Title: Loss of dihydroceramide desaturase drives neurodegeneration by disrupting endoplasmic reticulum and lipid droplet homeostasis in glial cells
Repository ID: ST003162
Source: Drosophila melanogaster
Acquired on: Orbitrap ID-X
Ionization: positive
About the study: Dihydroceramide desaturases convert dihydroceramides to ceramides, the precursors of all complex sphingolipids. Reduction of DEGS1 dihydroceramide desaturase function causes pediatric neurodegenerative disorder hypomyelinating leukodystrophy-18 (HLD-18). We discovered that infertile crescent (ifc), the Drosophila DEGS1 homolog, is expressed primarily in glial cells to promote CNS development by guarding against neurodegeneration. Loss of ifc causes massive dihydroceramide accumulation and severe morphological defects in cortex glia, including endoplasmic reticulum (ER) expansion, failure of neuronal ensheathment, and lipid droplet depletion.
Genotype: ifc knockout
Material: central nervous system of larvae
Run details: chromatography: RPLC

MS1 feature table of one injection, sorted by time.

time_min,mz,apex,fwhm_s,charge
1.32,542.975,7.2e4,2,-
1.32,518.720,7.2e4,2,-
1.32,284.841,7.1e4,3,-
1.32,714.854,7.1e4,2,-
1.32,444.720,6.9e4,2,-
1.32,654.622,6.8e4,3,-
1.32,636.587,6.7e4,2,-
1.32,640.625,6.6e4,2,-
1.32,904.445,6.4e4,2,-
1.32,476.705,6.3e4,3,-
1.32,436.688,6.3e4,2,-
1.32,260.027,6.1e4,5,-
1.32,924.383,6.1e4,2,-
1.32,752.504,5.9e4,2,-
1.32,552.605,5.9e4,2,-
1.32,544.617,5.9e4,2,-
1.32,574.682,5.8e4,2,-
1.32,260.815,5.7e4,2,-
1.32,658.940,5.5e4,2,-
1.32,738.881,5.5e4,2,-
1.32,333.965,5.3e4,3,-
1.32,660.613,5.3e4,2,-
1.32,258.865,5.2e4,2,-
1.32,862.431,5.1e4,2,-
1.32,496.687,5.1e4,2,-
1.32,268.847,5.0e4,2,-
1.32,545.020,4.9e4,3,-
1.32,300.217,4.8e4,5,-
1.32,386.761,4.7e4,2,-
1.32,602.655,4.5e4,3,-
1.32,382.813,4.4e4,2,-
1.32,712.581,4.4e4,2,-
1.32,520.670,4.1e4,2,-
1.32,832.769,3.6e4,2,-
1.33,508.713,1.7e5,3,-
1.33,394.793,1.7e5,3,-
1.33,264.853,1.7e5,3,-
1.33,466.749,1.6e5,3,-
1.33,510.710,1.5e5,3,-
1.33,566.671,1.4e5,3,-
1.33,568.669,1.2e5,3,-
1.33,549.010,1.2e5,3,-
1.33,360.788,1.1e5,3,-
1.33,362.785,1.1e5,3,-
1.33,438.728,1.1e5,2,-
1.33,558.640,8.7e4,2,-
1.33,506.716,8.4e4,3,3
1.33,626.627,8.0e4,2,-
1.33,624.630,7.2e4,2,3
1.33,570.666,6.7e4,2,-
1.33,468.746,6.7e4,3,-
1.33,582.666,6.6e4,3,-
1.33,512.707,6.4e4,2,-
1.33,480.699,6.2e4,3,-
1.33,652.651,5.9e4,2,-
1.33,642.622,5.6e4,2,-
1.33,454.748,5.4e4,2,-
1.33,638.653,5.3e4,2,-
1.33,564.675,5.1e4,2,-
1.33,692.618,5.1e4,2,-
1.33,491.051,4.6e4,4,-
1.33,264.899,1.8e5,4,-
1.33,576.700,1.8e5,3,-
1.33,516.745,1.6e5,2,-
1.33,452.751,1.5e5,3,-
1.33,266.850,1.5e5,3,-
1.33,448.757,1.5e5,3,-
1.33,578.697,1.4e5,2,-
1.33,464.752,1.3e5,2,-
1.33,634.659,1.1e5,3,-
1.33,574.703,1.0e5,2,-
1.33,565.005,9.9e4,4,-
1.33,636.656,8.9e4,2,-
1.33,650.654,8.3e4,2,-
1.33,702.646,8.1e4,2,-
1.33,704.643,8.0e4,2,-
1.33,544.693,7.9e4,2,-
1.33,616.998,7.7e4,2,-
1.33,551.007,7.1e4,3,-
1.33,522.711,6.8e4,3,-
1.33,522.736,6.4e4,2,-
1.33,418.747,6.3e4,3,-
1.33,584.663,6.2e4,2,-
1.33,660.682,6.2e4,2,-
1.33,526.705,6.1e4,3,-
1.33,336.834,6.0e4,3,-
1.33,490.728,5.5e4,3,-
1.33,760.605,5.4e4,2,-
1.33,561.036,5.3e4,3,-
1.34,662.748,2.0e5,3,-
1.34,564.750,2.0e5,3,-
1.34,566.747,2.0e5,3,-
1.34,722.704,2.0e5,2,-
1.34,644.688,1.9e5,2,-
1.34,334.837,1.9e5,3,-
1.34,404.822,1.9e5,3,-
1.34,530.768,1.9e5,2,-
1.34,496.763,1.9e5,3,-
1.34,598.755,1.8e5,2,-
1.34,520.739,1.8e5,2,-
1.34,554.721,1.7e5,2,-
1.34,556.718,1.7e5,2,-
1.34,290.876,1.7e5,4,-
1.34,584.732,1.7e5,3,-
1.34,540.796,1.7e5,3,-
1.34,332.840,1.7e5,3,-
1.34,380.845,1.7e5,4,-
1.34,588.726,1.6e5,3,-
1.34,314.855,1.6e5,4,-
1.34,559.039,1.6e5,3,-
1.34,652.720,1.5e5,2,-
1.34,498.760,1.5e5,3,-
1.34,656.714,1.5e5,2,-
1.34,474.781,1.4e5,3,-
1.34,790.692,1.4e5,2,-
1.34,712.675,1.4e5,2,-
1.34,408.790,1.4e5,3,-
1.34,646.685,1.4e5,2,-
1.34,416.822,1.4e5,4,-
1.34,462.780,1.4e5,3,-
1.34,472.809,1.4e5,2,-
1.34,406.793,1.4e5,3,-
1.34,798.723,1.4e5,2,-
1.34,484.810,1.4e5,3,-
1.34,274.881,1.3e5,3,-
1.34,666.742,1.3e5,3,-
1.34,488.731,1.3e5,2,-
1.34,608.784,1.3e5,2,-
1.34,724.701,1.3e5,2,-
1.34,627.026,1.3e5,2,-
1.34,552.797,1.3e5,3,-
1.34,714.672,1.3e5,2,-
1.34,476.778,1.3e5,3,-
1.34,546.690,1.3e5,3,-
1.34,858.679,1.2e5,2,-
1.34,534.736,1.2e5,2,-
1.34,720.707,1.2e5,2,-
1.34,523.062,1.2e5,3,-
1.34,569.068,1.2e5,3,-
1.34,242.001,1.2e5,3,-
1.34,780.663,1.1e5,2,-
1.34,440.801,1.1e5,3,-
1.34,634.735,1.1e5,3,-
1.34,428.775,1.1e5,3,-
1.34,418.819,1.0e5,3,-
1.34,695.014,1.0e5,2,-
1.34,542.768,1.0e5,3,-
1.34,734.730,1.0e5,3,-
1.34,558.715,9.6e4,2,-
1.34,276.878,9.5e4,3,-
1.34,782.660,9.5e4,2,-
1.34,792.688,9.3e4,2,-
1.34,486.807,9.2e4,3,-
1.34,372.814,8.9e4,3,-
1.34,544.765,8.9e4,2,-
1.34,486.734,8.8e4,3,-
1.34,710.678,8.6e4,2,-
1.34,772.631,8.2e4,2,-
1.34,642.691,8.1e4,3,-
1.34,692.693,7.8e4,2,-
1.34,532.739,7.7e4,2,-
1.34,624.706,7.7e4,3,-
1.34,672.636,7.6e4,2,-
1.34,860.676,7.1e4,2,-
1.34,450.830,6.9e4,4,-
1.34,788.695,6.9e4,3,-
1.34,848.650,6.8e4,2,-
1.34,500.804,6.8e4,5,-
1.34,550.825,6.8e4,3,-
1.34,622.709,6.7e4,2,-
1.34,590.723,6.7e4,2,-
1.34,548.687,6.5e4,2,-
1.34,770.634,6.5e4,2,-
1.34,916.637,6.4e4,2,-
1.34,684.985,6.3e4,2,-
1.34,680.667,6.0e4,2,-
1.34,580.694,5.9e4,3,-
1.34,292.873,5.9e4,4,-
1.34,306.823,5.8e4,4,-
1.34,568.744,5.8e4,2,-
1.34,548.734,5.7e4,3,-
1.34,382.843,5.7e4,3,-
1.34,220.019,5.6e4,4,-
1.34,850.647,5.6e4,2,-
1.34,778.666,5.4e4,2,-
1.34,558.763,5.4e4,3,-
1.34,763.001,5.3e4,2,-
1.34,838.622,5.3e4,2,-
1.34,490.776,5.2e4,4,-
1.34,346.863,5.2e4,3,-
1.34,348.835,5.1e4,3,-
1.34,684.662,5.0e4,2,-
1.34,686.982,4.9e4,2,-
1.34,752.972,4.8e4,2,-
1.34,674.633,4.8e4,2,-
1.34,670.712,4.8e4,3,-
1.34,358.864,4.7e4,3,-
1.34,310.905,4.7e4,2,-
1.34,550.731,4.4e4,3,-
1.34,492.773,4.4e4,3,-
1.34,206.055,4.3e4,6,-
1.34,299.960,4.2e4,4,-
1.35,506.792,2.1e5,3,-
1.35,742.762,2.1e5,3,-
1.35,426.851,2.0e5,4,-
1.35,438.804,1.9e5,3,-
1.35,752.791,1.8e5,3,-
1.35,730.736,1.8e5,3,-
1.35,818.781,1.7e5,3,-
1.35,390.874,1.6e5,5,-
1.35,800.720,1.5e5,3,-
1.35,808.752,1.5e5,3,-
1.35,494.838,1.5e5,4,-
1.35,657.367,1.4e5,4,-
1.35,576.776,1.4e5,3,-
1.35,810.749,1.4e5,3,-
1.35,642.766,1.3e5,3,-
1.35,508.789,1.3e5,4,-
1.35,868.708,1.2e5,2,-
1.35,370.817,1.1e5,3,-
1.35,878.737,1.1e5,3,-
1.35,820.778,1.1e5,3,-
1.35,886.768,1.1e5,3,-
1.35,284.910,1.1e5,4,-
1.35,876.739,1.1e5,3,-
1.35,414.850,9.2e4,3,-
1.35,637.055,8.5e4,3,-
1.35,632.738,8.2e4,3,-
1.35,432.817,8.2e4,5,-
1.35,866.710,8.0e4,3,-
1.35,701.393,8.0e4,4,-
1.35,676.771,8.0e4,3,-
1.35,562.826,8.0e4,3,-
1.35,802.717,7.8e4,3,-
1.35,518.817,7.7e4,3,-
1.35,946.724,7.6e4,3,-
1.35,926.666,7.5e4,2,-
1.35,407.189,7.0e4,5,-
1.35,744.759,7.0e4,3,-
1.35,768.712,6.8e4,3,-
1.35,702.722,6.8e4,3,-
1.35,586.805,6.6e4,3,-
1.35,618.813,6.5e4,2,-
1.35,856.682,6.4e4,2,-
1.35,682.665,6.3e4,2,-
1.35,770.710,6.3e4,2,-
1.35,554.794,6.0e4,3,-
1.35,451.215,5.9e4,3,-
1.35,328.853,5.8e4,4,-
1.35,705.043,5.8e4,2,-
1.35,1004.682,5.8e4,3,-
1.35,690.696,5.7e4,3,-
1.35,838.697,5.7e4,2,-
1.35,428.848,5.6e4,4,-
1.35,686.800,5.5e4,2,-
1.35,828.668,5.5e4,3,-
1.35,591.050,5.5e4,3,-
1.35,846.729,5.5e4,3,-
1.35,513.034,5.4e4,3,-
1.35,994.654,5.3e4,2,-
1.35,746.730,5.2e4,2,-
1.35,1012.714,4.9e4,2,-
1.35,368.892,4.9e4,4,-
1.35,575.034,4.6e4,3,-
1.35,568.792,4.6e4,4,-
1.35,928.663,4.5e4,2,-
1.35,668.714,4.3e4,2,-
1.35,280.092,4.2e4,2,-
1.35,679.512,8.2e4,4,-
1.35,936.695,6.9e4,3,-
1.36,294.939,2.0e5,4,-
1.36,626.844,1.6e5,3,-
1.36,526.849,1.6e5,4,-
1.36,828.810,1.2e5,3,-
1.36,436.880,1.1e5,4,-
1.36,652.795,1.1e5,3,-
1.36,694.832,1.0e5,3,-
1.36,644.764,7.0e4,3,-
1.36,944.726,6.3e4,3,-
1.36,355.058,6.2e4,3,-
1.36,788.770,6.0e4,3,-
1.36,287.070,4.9e4,2,-
1.36,956.752,4.8e4,3,-
1.36,309.989,3.9e4,2,-
1.36,296.009,3.6e4,2,-
1.36,654.792,3.6e4,3,-
1.36,510.833,3.1e4,4,-
1.36,636.779,3.0e4,5,-
1.37,702.863,2.1e5,3,-
1.37,760.822,2.1e5,3,-
1.37,584.808,1.9e5,4,-
1.37,458.862,1.9e5,4,-
1.37,594.837,1.1e5,3,-
1.37,770.851,1.1e5,3,-
1.37,896.797,8.9e4,3,-
1.37,570.318,8.8e4,5,-
1.37,504.867,7.6e4,4,-
1.37,720.783,7.5e4,3,-
1.37,954.755,7.4e4,3,-
1.37,762.819,7.0e4,3,-
1.37,662.824,7.0e4,3,-
1.37,710.754,6.8e4,3,-
1.37,778.741,6.8e4,3,-
1.37,888.765,6.6e4,3,-
1.37,838.838,6.4e4,3,-
1.37,964.784,5.4e4,2,-
1.37,442.846,5.3e4,5,-
1.37,830.807,3.7e4,3,-
1.37,756.759,3.4e4,2,-
1.37,214.990,3.4e4,2,-
1.37,1090.730,3.3e4,2,-
1.37,904.687,3.2e4,3,-
1.37,402.233,3.1e4,4,-
1.37,798.799,3.0e4,2,-
1.37,608.385,1.5e5,5,1
1.37,319.136,1.2e5,4,-
1.37,363.163,7.2e4,5,-
1.37,652.411,7.1e4,5,-
1.37,374.858,5.5e4,6,-
1.37,446.260,4.2e4,3,-
1.37,336.016,4.2e4,4,-
1.37,696.438,3.8e4,4,-
1.37,1032.772,3.8e4,2,-
1.37,906.825,3.5e4,2,-
1.37,495.241,3.1e4,2,-
1.38,360.238,1.3e5,7,1
1.38,446.888,6.7e4,4,-
1.38,436.859,6.2e4,4,-
1.38,565.362,5.3e4,5,-
1.38,504.846,4.4e4,5,-
1.38,572.834,4.1e4,5,-
1.38,249.061,3.8e4,3,-
1.38,640.821,3.8e4,4,-
1.38,582.863,3.7e4,4,-
1.38,630.792,3.4e4,3,-
1.38,494.818,3.3e4,6,-
1.38,242.925,1.5e5,4,-
1.38,275.110,1.1e5,4,-
1.38,350.196,1.0e5,3,1
1.38,232.897,8.8e4,5,-
1.38,338.194,8.1e4,3,-
1.38,210.050,7.5e4,3,-
1.38,585.375,7.5e4,4,1
1.38,433.284,6.0e4,3,-
1.38,378.900,5.2e4,3,-
1.38,514.875,4.5e4,3,-
1.38,500.378,4.0e4,3,-
1.38,301.126,3.6e4,3,-
1.38,250.191,3.4e4,3,-
1.38,257.100,3.3e4,3,-
1.38,338.861,3.2e4,4,-
1.38,562.805,3.1e4,3,-
1.39,248.222,9.0e4,6,-
1.39,231.084,3.2e4,3,-
1.40,270.978,5.2e4,3,-
1.40,283.175,1.9e5,5,1
1.40,564.359,1.9e5,6,-
1.40,388.254,1.7e5,5,1
1.40,585.288,1.6e5,6,1
1.40,344.228,1.3e5,5,1
1.40,300.202,1.2e5,4,-
1.40,629.314,9.7e4,5,1
1.40,327.201,7.0e4,4,-
1.40,335.168,6.9e4,4,-
1.40,371.228,5.3e4,4,-
1.40,247.115,5.1e4,3,-
1.40,303.142,4.5e4,8,-
1.40,415.254,4.0e4,3,-
1.40,379.194,3.2e4,3,-
1.41,291.141,8.1e4,4,-
1.41,287.127,6.4e4,2,-
1.41,673.341,5.7e4,3,1
1.41,240.181,3.6e4,4,-
1.41,653.415,3.0e4,5,-
1.42,328.832,3.1e4,6,-
1.44,323.129,3.0e4,6,-
1.45,286.881,5.8e4,8,-
1.45,235.077,4.5e4,4,-
1.45,380.816,3.0e4,7,-
1.46,768.537,1.1e5,4,1
1.46,396.764,1.1e5,2,-
1.46,398.762,9.9e4,2,-
1.46,300.876,9.2e4,7,-
1.46,255.085,8.4e4,11,-
1.46,456.720,7.7e4,2,-
1.46,332.886,6.9e4,6,-
1.46,442.816,6.5e4,15,-
1.46,400.758,5.8e4,2,-
1.46,514.679,5.1e4,2,-
1.46,300.202,5.0e4,2,-
1.46,458.717,4.9e4,2,-
1.46,253.239,4.7e4,9,-
1.46,598.661,4.5e4,3,-
1.46,302.873,4.4e4,2,-
1.46,454.723,4.4e4,4,-
1.46,420.835,4.3e4,17,-
1.46,540.702,4.1e4,3,-
1.46,310.905,4.0e4,10,-
1.46,303.120,3.8e4,9,-
1.46,356.868,3.7e4,14,-
